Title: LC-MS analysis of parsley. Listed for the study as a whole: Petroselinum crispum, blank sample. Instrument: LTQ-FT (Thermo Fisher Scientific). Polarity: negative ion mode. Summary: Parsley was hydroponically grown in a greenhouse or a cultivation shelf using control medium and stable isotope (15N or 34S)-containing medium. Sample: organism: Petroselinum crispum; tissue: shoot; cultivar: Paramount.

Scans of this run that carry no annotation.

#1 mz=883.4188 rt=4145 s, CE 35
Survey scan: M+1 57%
# M/Z	Height [%]
865.884	6
865.030	100
847.560	8
839.376	7
838.756	14
836.958	16
824.366	10
821.352	18
816.206	13
787.367	9
758.741	12
748.852	5
731.278	17
699.334	8
686.521	36
661.492	7
605.190	5
570.577	31
508.504	6
491.328	8
457.722	9
439.245	8
315.346	8

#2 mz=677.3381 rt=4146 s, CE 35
# M/Z	Height [%]
662.628	9
660.446	14
659.392	37
658.109	9
651.600	14
645.297	62
641.603	9
634.268	7
633.134	49
632.018	58
630.945	25
623.473	24
617.087	4
613.247	12
612.638	10
609.429	9
601.369	8
593.245	100
592.101	4
542.863	10
535.802	23
520.502	7
518.470	13
492.433	23
486.400	6
484.962	28
472.574	17
463.330	15
440.251	6
409.140	30
393.126	10
386.191	7
321.096	19
272.327	5

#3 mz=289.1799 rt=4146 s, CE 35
# M/Z	Height [%]
271.195	100
245.266	13
217.183	4

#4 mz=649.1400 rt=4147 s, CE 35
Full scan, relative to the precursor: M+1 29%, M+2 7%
# M/Z	Height [%]
613.283	12
605.263	100
595.461	5

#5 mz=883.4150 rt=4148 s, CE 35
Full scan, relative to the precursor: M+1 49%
# M/Z	Height [%]
865.451	100
864.389	20
860.405	9
851.173	16
839.179	93
838.062	21
837.166	51
830.765	15
771.721	7
763.411	12
734.482	31
722.594	21
431.441	14

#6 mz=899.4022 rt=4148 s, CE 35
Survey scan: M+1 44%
# M/Z	Height [%]
865.232	14
855.239	4
821.465	100
734.432	12

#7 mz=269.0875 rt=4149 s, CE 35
# M/Z	Height [%]
251.134	19
227.129	4
226.075	4
225.147	32
223.101	100
150.993	5
149.071	5

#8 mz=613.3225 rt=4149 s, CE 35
# M/Z	Height [%]
605.882	4
596.509	100
595.438	75
594.424	4
578.516	3
570.271	7
529.771	4
400.920	5
377.100	4
359.895	6
349.429	3
295.355	7
224.798	4

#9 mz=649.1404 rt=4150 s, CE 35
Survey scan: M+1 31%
# M/Z	Height [%]
631.668	6
613.262	6
605.368	100
595.490	13
586.810	4
585.814	5
569.681	3
475.502	4
428.661	3

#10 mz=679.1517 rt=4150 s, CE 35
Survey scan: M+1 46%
# M/Z	Height [%]
635.336	100
614.694	3

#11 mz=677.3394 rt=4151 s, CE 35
# M/Z	Height [%]
659.473	28
648.744	17
645.595	52
641.291	12
639.802	9
634.384	72
632.705	16
631.286	100
623.820	16
614.493	18
592.847	30
587.497	11
581.351	16
559.549	36
557.299	28
537.273	37
526.216	51
521.428	42
494.075	69
487.181	6
485.352	69
463.704	9
461.093	21
441.265	21
412.291	8
400.137	5
298.994	11
277.249	15
275.141	45
272.909	17

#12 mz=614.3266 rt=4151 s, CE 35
# M/Z	Height [%]
596.470	100
595.483	68
594.705	6
582.579	5
570.607	22
568.345	6
550.182	5
547.174	4
546.295	4
526.115	9
462.121	4
451.321	3
450.497	5
449.160	4
448.226	6
447.216	11
435.116	3
377.333	7
371.175	4
360.070	9
359.312	4
242.987	5
211.985	3
211.178	11

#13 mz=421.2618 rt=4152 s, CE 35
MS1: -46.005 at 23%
# M/Z	Height [%]
393.204	5
385.467	9
377.456	16
375.130	93
373.230	15
363.271	3
361.327	13
357.337	100
353.089	10
339.374	21
330.114	9
329.395	7
325.382	18
285.343	6
278.908	3
275.176	6
270.984	12
255.877	4
243.300	3
211.256	9
153.024	5

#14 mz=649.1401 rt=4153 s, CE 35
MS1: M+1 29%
# M/Z	Height [%]
633.162	8
631.805	3
614.361	10
613.402	8
612.359	4
606.336	100
605.452	15
604.486	37
596.523	12
595.432	51
593.675	6
553.373	3
530.385	5
515.829	3
493.502	6
487.314	8
486.463	12
481.345	3
439.716	5

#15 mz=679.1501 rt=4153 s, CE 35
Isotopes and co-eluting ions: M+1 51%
# M/Z	Height [%]
661.078	15
635.224	100
631.998	6
471.492	7

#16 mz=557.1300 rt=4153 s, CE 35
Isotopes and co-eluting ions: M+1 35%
# M/Z	Height [%]
539.949	3
526.968	5
522.930	4
514.861	8
514.032	100
512.229	4
471.877	3
457.326	3
443.258	5
374.346	3
364.274	7
329.325	3

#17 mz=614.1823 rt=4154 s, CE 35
# M/Z	Height [%]
596.462	25
595.400	100
578.218	3
570.540	3
569.311	5
551.937	7
540.853	5
449.354	4
447.316	4
431.307	13
211.178	5

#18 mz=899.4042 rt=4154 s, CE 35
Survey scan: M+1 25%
# M/Z	Height [%]
881.354	6
865.469	10
861.110	3
854.865	5
821.434	100
792.289	5
734.560	12
645.392	3
587.344	11

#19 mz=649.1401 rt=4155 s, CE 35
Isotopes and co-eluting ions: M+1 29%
# M/Z	Height [%]
632.415	8
631.154	28
621.567	9
617.485	3
614.548	11
613.571	47
612.065	5
610.986	8
610.018	10
606.387	100
605.757	44
604.273	20
596.537	26
595.503	53
588.341	4
587.301	5
565.932	6
563.444	4
560.052	3
505.243	11
487.094	12
462.718	4
461.013	5
454.190	7
453.553	4
447.389	4
424.387	5
397.322	4
360.166	7
321.080	3
319.141	9
313.211	9
307.268	3
301.704	7
267.160	5

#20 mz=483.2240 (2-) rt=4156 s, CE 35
# M/Z	Height [%]
440.420	3
439.331	100
437.071	6
421.382	3
395.416	4
283.241	5
275.198	9
246.143	22
180.029	11
151.111	4

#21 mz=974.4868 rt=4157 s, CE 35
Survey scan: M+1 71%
# M/Z	Height [%]
956.743	5
940.376	9
936.877	7
932.441	20
930.132	75
917.473	7
906.933	25
890.036	23
860.512	4
844.252	10
839.644	8
767.591	10
706.638	11
633.322	21
603.040	8
565.295	9
474.437	17
343.046	6
306.189	100

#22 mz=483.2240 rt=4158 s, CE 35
# M/Z	Height [%]
465.235	7
439.316	100
437.401	6
395.327	4
352.899	4
275.183	6
246.200	26
180.107	10
163.009	3

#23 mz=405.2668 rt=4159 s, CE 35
# M/Z	Height [%]
387.298	8
361.161	3
359.309	100
341.388	32
325.352	4
257.305	3

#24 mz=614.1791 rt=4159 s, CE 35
# M/Z	Height [%]
596.476	18
595.378	100
569.339	7
551.266	4
447.146	5
429.493	3
359.297	8
211.172	7
182.957	4

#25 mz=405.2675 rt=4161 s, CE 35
# M/Z	Height [%]
387.240	10
359.218	100

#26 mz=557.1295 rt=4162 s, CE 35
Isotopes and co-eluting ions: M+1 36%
# M/Z	Height [%]
540.470	5
539.487	8
529.149	3
525.610	3
514.261	100
513.472	10
474.062	3
442.470	5
404.277	3
349.416	4
348.113	4

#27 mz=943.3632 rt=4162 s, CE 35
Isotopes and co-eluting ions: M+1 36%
# M/Z	Height [%]
925.245	23
900.247	84
899.343	97
881.425	35
880.473	100
858.365	72
845.635	52
812.628	62
810.493	23
753.608	48
681.419	6
597.360	26
587.379	18
563.608	53
562.959	65
543.217	23
495.264	45
490.317	29
481.160	26
431.261	7
422.097	13
339.092	11
280.207	31

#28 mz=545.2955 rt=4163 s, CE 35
# M/Z	Height [%]
527.474	82
526.444	60
524.675	13
510.416	11
501.681	13
501.068	15
499.052	64
498.082	5
481.115	100
469.429	8
461.396	37
443.310	5
442.541	6
413.446	29
372.988	26
293.295	10
291.363	50
288.206	21
269.103	34
268.304	8
239.189	13
217.179	12
214.164	10
206.877	35

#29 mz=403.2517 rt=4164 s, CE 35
# M/Z	Height [%]
394.286	4
387.163	3
385.804	5
385.163	32
367.679	4
367.077	12
357.184	100
345.103	3
343.308	7
339.352	53
327.363	7
321.360	3
315.184	5
247.239	3
183.159	7
180.898	4

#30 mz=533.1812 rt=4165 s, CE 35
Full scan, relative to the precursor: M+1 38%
# M/Z	Height [%]
519.212	6
518.230	18
517.481	24
515.387	59
506.044	24
498.308	32
497.282	90
490.366	20
489.667	100
488.967	47
463.357	4
461.247	61
441.504	14
437.435	35
435.308	5
433.007	26
413.205	55
403.230	19
387.285	13
365.383	10
351.229	9
308.131	32
297.228	26
289.182	49
245.053	34
242.276	10
223.284	24
192.769	77
177.973	17

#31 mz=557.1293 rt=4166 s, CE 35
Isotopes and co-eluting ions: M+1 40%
# M/Z	Height [%]
513.237	100
471.276	3

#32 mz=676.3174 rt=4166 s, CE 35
# M/Z	Height [%]
658.688	17
658.067	24
653.966	15
644.425	30
640.653	25
639.874	28
632.614	11
631.947	14
629.667	38
626.986	8
614.276	100
613.504	37
591.865	36
582.309	48
556.623	14
542.087	44
536.455	16
493.293	12
482.466	8
478.242	18
472.411	27
439.174	40
403.232	14
381.224	19
344.283	18
294.212	18

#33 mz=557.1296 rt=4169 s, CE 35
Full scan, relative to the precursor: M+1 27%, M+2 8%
# M/Z	Height [%]
539.039	5
513.202	100

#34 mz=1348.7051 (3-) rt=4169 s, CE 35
# M/Z	Height [%]
1786.600	87
1304.807	93
1300.630	100

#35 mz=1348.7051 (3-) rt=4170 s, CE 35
# M/Z	Height [%]
1278.557	21
1177.168	50
1071.912	30
1039.708	100
549.487	20

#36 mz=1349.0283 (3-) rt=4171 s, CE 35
# M/Z	Height [%]
1106.897	9
1024.577	100
1014.842	15

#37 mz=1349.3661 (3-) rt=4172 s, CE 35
# M/Z	Height [%]
1349.349	47
1340.259	16
1331.115	65
1289.485	26
1230.923	100
1034.544	33

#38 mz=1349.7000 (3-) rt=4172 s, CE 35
# M/Z	Height [%]
902.297	100

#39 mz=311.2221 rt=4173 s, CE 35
# M/Z	Height [%]
293.290	100
225.150	5
183.078	7
171.103	25
157.090	5

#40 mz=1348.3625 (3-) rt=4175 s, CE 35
# M/Z	Height [%]
1304.822	100
1265.609	77
1223.459	78
1193.303	44
965.373	38
